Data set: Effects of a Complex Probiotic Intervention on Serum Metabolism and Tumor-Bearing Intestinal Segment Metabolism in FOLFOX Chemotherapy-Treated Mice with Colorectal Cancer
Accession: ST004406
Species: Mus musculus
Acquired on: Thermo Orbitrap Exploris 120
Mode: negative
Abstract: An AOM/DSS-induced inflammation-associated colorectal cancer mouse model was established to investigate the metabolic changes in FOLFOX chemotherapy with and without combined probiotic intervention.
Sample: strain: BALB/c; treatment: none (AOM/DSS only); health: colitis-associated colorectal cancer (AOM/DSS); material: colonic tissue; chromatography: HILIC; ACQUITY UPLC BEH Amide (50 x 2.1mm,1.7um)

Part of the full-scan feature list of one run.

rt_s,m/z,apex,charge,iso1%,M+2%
205,663.915,1.5e5,-,-,-
205,594.959,1.4e5,-,-,-
205,589.928,1.4e5,-,-,-
205,100.985,1.4e5,-,-,-
205,548.927,1.4e5,-,-,-
205,528.930,1.3e5,-,-,-
205,577.919,1.1e5,-,-,-
205,744.910,1.1e5,-,-,-
205,640.456,1.1e5,-,-,-
205,826.911,1.1e5,-,-,-
205,700.921,1.0e5,-,-,-
205,740.975,1.0e5,-,-,-
205,544.934,1.0e5,-,-,-
205,810.881,9.8e4,-,-,-
205,600.439,9.7e4,-,-,-
205,641.440,9.5e4,-,-,-
205,745.917,9.3e4,-,-,-
205,709.976,8.8e4,-,-,-
205,576.971,8.5e4,-,-,-
205,681.456,8.4e4,-,-,-
205,674.944,8.3e4,-,-,-
205,575.493,8.2e4,-,-,-
205,741.922,8.1e4,-,-,-
206,450.978,1.1e6,1,10,-
206,368.975,7.5e5,-,-,-
206,762.958,4.3e5,1,23,-
206,286.973,4.2e5,-,-,-
206,586.972,3.6e5,-,-,-
206,524.965,2.6e5,2,33,-
206,610.933,2.5e5,-,-,-
206,249.996,2.3e5,-,-,-
206,553.957,1.4e5,-,-,-
206,581.912,1.3e5,-,-,-
206,626.937,1.2e5,-,-,-
206,662.906,1.1e5,-,-,-
206,512.985,1.1e5,-,-,-
206,671.932,1.0e5,-,-,-
206,475.948,9.9e4,-,-,-
206,258.181,8.5e4,-,-,-
207,532.981,1.1e6,-,-,-
